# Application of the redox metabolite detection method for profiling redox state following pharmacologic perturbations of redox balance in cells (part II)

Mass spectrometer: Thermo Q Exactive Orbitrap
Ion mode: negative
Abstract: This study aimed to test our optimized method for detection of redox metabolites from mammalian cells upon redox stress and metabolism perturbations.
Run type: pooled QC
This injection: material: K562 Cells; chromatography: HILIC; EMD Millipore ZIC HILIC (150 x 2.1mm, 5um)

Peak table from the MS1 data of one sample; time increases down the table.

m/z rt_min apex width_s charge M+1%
101.061 15.26 1.7e5 127 - -
260.893 15.26 3.7e4 57 - -
90.971 15.29 2.9e5 99 - -
156.943 15.29 2.7e5 261 - -
224.916 15.29 1.2e5 258 - -
188.955 15.29 5.1e4 230 - -
89.024 15.40 3.1e5 15 - -
168.013 15.44 3.6e4 90 - -
152.927 15.47 6.6e4 195 - -
96.970 15.51 4.0e5 15 - -
73.030 15.51 3.5e5 90 - -
80.965 15.51 1.7e5 20 - -
140.966 15.51 1.5e5 280 - -
166.054 15.55 4.2e5 472 - -
213.982 15.58 1.2e5 31 - -
412.955 15.58 7.7e4 14 - -
280.906 15.58 5.7e4 213 - -
89.025 15.62 3.3e5 18 - -
94.993 15.66 2.0e5 101 - -
411.964 15.66 1.1e5 18 1 10
74.994 15.69 1.9e5 359 - -
132.984 15.69 3.9e4 212 - -
78.959 15.73 1.0e5 162 - -
444.948 15.80 9.5e4 24 1 20
245.954 15.82 3.6e4 21 - -
216.935 15.84 3.9e4 164 - -
89.024 15.91 3.7e5 33 - -
80.965 15.91 1.9e5 31 - -
141.092 15.91 4.3e4 221 - -
129.092 15.95 1.9e5 142 - -
96.970 15.99 3.3e5 9 - -
129.019 15.99 1.8e5 101 - -
115.077 16.02 3.7e5 191 - -
156.949 16.02 3.4e4 147 - -
141.002 16.06 4.7e4 13 - -
96.970 16.09 3.5e5 9 - -
214.000 16.09 4.5e4 129 - -
172.977 16.20 4.5e4 193 - -
122.968 16.24 2.2e5 50 - -
73.030 16.31 3.9e5 22 - -
96.970 16.31 3.2e5 26 - -
180.958 16.39 1.7e5 258 - -
89.024 16.50 3.1e5 44 - -
136.962 16.50 3.9e4 164 - -
102.056 16.64 6.8e4 315 - -
101.061 16.68 1.5e5 28 - -
75.045 16.75 5.7e4 199 - -
122.025 16.75 5.1e4 352 - -
148.962 17.08 5.9e4 215 - -
94.993 17.19 2.8e5 85 - -
101.061 17.19 1.5e5 81 - -
154.960 17.19 6.8e4 221 - -
89.024 17.30 3.0e5 37 - -
206.047 17.30 4.4e4 197 - -
78.959 17.34 6.9e4 96 - -
328.926 17.34 6.4e4 199 - -
135.030 17.37 1.7e5 101 - -
314.886 17.37 4.7e4 19 - -
172.971 17.45 1.1e5 197 - -
162.960 17.48 1.0e5 186 - -
168.961 17.48 3.8e4 101 - -
90.971 17.52 2.7e5 31 - -
250.948 17.52 1.2e5 177 - -
254.919 17.63 1.0e5 150 - -
76.991 17.63 3.5e4 258 - -
118.005 17.66 3.6e4 44 - -
94.993 17.70 3.3e5 31 - -
279.233 17.83 4.3e4 4 - -
395.969 17.85 4.4e4 27 - -
394.966 17.92 2.3e5 30 - -
94.993 17.99 3.3e5 18 - -
122.968 17.99 2.4e5 81 - -
80.965 17.99 1.7e5 149 - -
346.878 18.03 4.9e4 21 - -
206.938 18.03 4.8e4 252 - -
276.901 18.03 4.4e4 27 - -
100.986 18.10 2.9e5 9 - -
122.968 18.18 2.4e5 9 - -
94.993 18.21 3.7e5 15 - -
89.024 18.21 3.1e5 31 - -
288.887 18.21 5.0e4 7 - -
100.986 18.32 3.7e5 7 - -
156.909 18.39 1.2e5 35 1 21
90.971 18.47 2.6e5 59 - -
160.910 18.47 4.1e4 31 - -
100.986 18.50 3.6e5 9 - -
194.953 18.50 7.5e4 191 - -
94.993 18.54 3.7e5 120 - -
222.915 18.58 1.9e5 254 - -
234.945 18.58 5.2e4 57 - -
246.930 18.63 1.8e5 206 - -
247.912 18.65 3.9e4 7 - -
300.917 18.65 3.5e4 23 - -
185.118 18.65 3.5e4 17 - -
262.908 18.67 9.6e4 134 - -
352.895 18.69 1.0e5 13 1 16
312.902 18.69 8.7e4 25 1 17
264.908 18.69 8.6e4 23 - -
394.852 18.69 8.0e4 15 - -
418.867 18.69 8.0e4 12 - -
